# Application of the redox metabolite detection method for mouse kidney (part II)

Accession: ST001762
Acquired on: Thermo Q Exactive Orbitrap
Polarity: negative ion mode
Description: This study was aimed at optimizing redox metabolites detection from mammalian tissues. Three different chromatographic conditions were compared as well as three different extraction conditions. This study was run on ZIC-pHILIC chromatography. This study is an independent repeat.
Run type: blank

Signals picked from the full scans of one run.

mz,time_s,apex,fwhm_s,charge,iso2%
368.872,913,9.8e4,78,1,33
91.022,914,6.0e5,21,-,-
288.887,917,7.1e4,18,-,-
116.924,917,6.6e4,10,-,-
235.121,919,7.4e4,4,-,-
94.993,920,3.7e5,45,-,-
185.155,923,7.7e4,24,-,-
239.060,925,7.0e4,27,-,-
117.929,926,9.6e5,9,-,-
90.971,926,6.1e5,31,-,-
114.934,928,4.6e5,123,-,-
242.873,932,6.1e4,9,-,-
84.009,932,7.8e5,15,-,-
156.943,935,6.0e5,130,-,-
143.108,937,6.4e5,54,-,-
91.022,938,6.8e5,13,-,-
121.029,938,4.4e5,187,-,-
105.936,940,1.2e5,163,-,-
117.929,941,8.7e5,6,-,-
94.993,941,3.9e5,10,-,-
84.009,942,9.0e5,12,-,-
122.968,942,5.5e5,51,-,-
129.056,945,1.1e5,371,-,-
100.986,948,8.4e5,33,-,-
143.916,948,1.6e5,154,-,-
143.108,950,6.7e5,40,-,-
94.993,951,4.1e5,7,-,-
112.986,954,6.1e4,45,-,-
115.076,962,3.7e5,102,-,-
138.020,963,7.3e4,132,-,-
117.929,966,8.1e5,12,-,-
166.054,966,1.5e5,97,-,-
392.864,968,8.9e4,18,-,-
270.888,968,8.3e4,4,-,-
96.977,969,1.4e5,19,-,-
107.934,971,7.0e4,70,-,-
91.022,975,6.1e5,7,-,-
135.945,977,9.0e4,108,-,-
117.929,978,8.4e5,12,1,-
94.993,978,4.9e5,28,-,-
96.977,980,1.4e5,36,-,-
414.846,981,6.7e4,67,-,-
154.947,986,1.4e5,75,-,-
143.108,990,5.5e5,10,-,-
73.029,990,2.8e5,91,-,-
100.986,992,8.0e5,21,-,-
74.994,992,1.2e5,186,-,-
117.929,993,7.7e5,6,-,-
84.009,999,6.1e5,6,-,-
91.022,1001,6.0e5,22,-,-
90.971,1005,6.4e5,6,-,-
94.993,1007,5.6e5,22,-,-
122.968,1008,4.7e5,21,-,-
94.993,1011,5.8e5,4,-,-
143.108,1011,5.6e5,10,-,-
91.022,1013,6.0e5,16,-,-
90.971,1014,5.6e5,9,-,-
100.986,1016,8.1e5,6,-,-
121.029,1016,3.9e5,7,-,-
84.009,1017,9.0e5,15,-,-
117.929,1017,7.1e5,15,-,-
87.009,1023,9.0e4,21,-,-
89.024,1025,2.1e5,509,-,-
90.971,1028,6.0e5,18,-,-
94.993,1029,7.1e5,37,-,-
410.837,1031,6.0e4,21,-,-
143.108,1032,5.5e5,21,-,-
84.009,1034,7.9e5,18,-,-
117.929,1037,7.0e5,13,-,-
328.925,1037,5.3e5,222,-,-
406.903,1037,2.7e5,154,-,-
314.886,1041,2.5e5,225,-,-
407.902,1043,6.6e4,6,-,-
143.108,1046,5.8e5,18,-,-
90.971,1047,6.0e5,18,-,-
117.929,1047,5.7e5,6,-,-
121.029,1049,3.9e5,30,-,-
96.977,1049,1.4e5,13,-,-
154.947,1049,1.1e5,49,-,-
129.056,1049,1.1e5,120,-,-
166.054,1050,1.4e5,84,-,-
73.029,1052,2.7e5,31,-,-
100.986,1053,7.7e5,13,-,-
84.009,1053,7.5e5,9,1,-
94.981,1055,3.9e6,136,-,-
94.993,1055,7.9e5,19,-,-
118.918,1055,6.1e4,22,-,-
329.925,1059,9.6e4,127,1,-
91.022,1062,6.1e5,4,-,-
156.908,1065,2.0e5,51,-,-
158.909,1065,7.0e4,40,-,-
73.030,1067,2.4e5,94,-,-
160.910,1067,7.5e4,28,-,-
84.009,1068,6.4e5,7,1,-
281.249,1069,8.6e4,4,-,-
90.971,1070,5.9e5,19,-,-
96.977,1070,1.4e5,46,-,-
100.986,1071,7.8e5,9,-,-
143.108,1071,5.8e5,15,-,-
336.868,1074,8.6e4,201,1,-
94.993,1074,8.1e5,6,-,-
250.948,1077,5.0e5,221,-,-
117.929,1077,4.5e5,12,-,-
143.108,1079,5.2e5,6,-,-
251.947,1079,6.8e4,29,1,-
100.986,1083,7.1e5,9,-,-
117.929,1085,4.4e5,6,-,-
332.897,1086,9.8e4,139,-,-
84.009,1088,8.6e5,27,-,-
100.986,1088,7.7e5,4,-,-
330.922,1088,7.0e4,18,-,-
156.943,1089,5.0e5,184,-,-
94.993,1091,8.0e5,16,-,-
91.022,1091,5.9e5,28,-,-
90.971,1091,5.7e5,15,-,-
143.108,1091,5.6e5,37,-,-
100.986,1094,7.9e5,8,-,-
235.954,1097,6.3e4,50,-,-
100.986,1103,8.0e5,6,-,-
100.986,1106,8.3e5,10,-,-
91.022,1107,5.8e5,17,-,-
94.993,1110,8.0e5,15,-,-
84.009,1110,7.7e5,11,-,-
100.986,1112,9.3e5,9,-,-
154.947,1112,7.9e4,19,-,-
115.076,1115,3.8e5,118,-,-
105.019,1116,8.1e4,180,-,-
100.986,1118,8.7e5,5,-,-
100.986,1122,1.0e6,8,-,-
91.022,1128,6.5e5,16,-,-
94.993,1130,8.4e5,7,-,-
122.968,1130,5.5e5,60,-,-
140.978,1130,2.8e5,111,-,-
100.986,1131,1.0e6,6,-,-
84.009,1133,7.3e5,7,-,-
143.108,1133,5.2e5,16,-,-
117.929,1134,3.7e5,12,1,-
120.972,1134,3.1e5,153,-,-
354.879,1136,1.7e5,196,-,-
90.971,1139,4.8e5,9,-,-
154.947,1139,9.2e4,24,-,-
84.009,1140,6.9e5,9,-,-
91.022,1140,5.8e5,6,-,-
94.993,1142,8.5e5,14,-,-
100.986,1145,1.2e6,12,-,-
116.929,1149,2.5e6,7,-,-
94.993,1151,8.5e5,6,-,-
84.009,1151,6.0e5,9,-,-
96.977,1151,1.3e5,7,-,-
122.968,1152,7.1e5,7,-,-
143.108,1152,6.2e5,30,-,-
100.986,1154,1.3e6,5,-,-
90.971,1157,4.5e5,19,-,-
94.993,1158,8.7e5,7,-,-
73.030,1158,2.6e5,73,-,-
91.022,1160,6.3e5,15,-,-
100.986,1161,1.5e6,6,-,-
84.009,1161,5.7e5,10,-,-
89.024,1161,2.1e5,108,-,-
94.993,1164,8.5e5,7,-,-
96.978,1164,1.1e5,15,-,-
288.887,1164,7.2e4,38,-,-
100.986,1166,1.7e6,4,-,-
122.968,1167,9.1e5,15,-,-
394.851,1167,1.7e5,48,1,-
382.866,1170,7.9e4,63,-,-
94.993,1172,8.9e5,7,-,-
98.025,1172,6.3e4,127,-,-
84.009,1175,7.8e5,7,1,-
300.917,1176,9.5e4,58,-,-
140.978,1178,5.3e5,40,-,-
352.894,1178,7.4e4,47,-,-
109.041,1179,9.4e4,6,-,-
228.932,1181,1.4e6,64,-,-
291.895,1181,1.4e5,31,2,-
434.843,1181,1.2e5,51,1,14
448.837,1181,6.1e4,57,-,-
100.986,1182,2.3e6,16,-,-
94.993,1182,8.8e5,9,-,-
334.896,1182,7.1e5,46,1,-
143.108,1182,5.9e5,36,-,-
268.924,1182,2.4e5,45,-,-
344.878,1182,1.0e5,28,-,-
239.060,1182,6.7e4,7,-,-
122.968,1184,1.1e6,18,-,-
400.868,1184,5.5e5,39,-,-
266.929,1184,1.6e5,43,-,-
294.904,1185,6.4e5,50,-,-
311.891,1185,9.1e4,24,-,-
500.815,1185,8.6e4,28,-,-
388.865,1185,7.6e4,16,-,-
101.981,1187,7.4e4,40,-,-
482.825,1187,6.5e4,19,1,-
364.874,1188,7.5e4,27,-,-
94.993,1188,8.7e5,6,-,-
100.986,1190,2.3e6,18,-,-
122.968,1190,1.1e6,4,-,-
312.914,1190,2.7e5,45,-,-
440.861,1190,2.2e5,36,-,-
506.832,1190,1.3e5,33,-,-
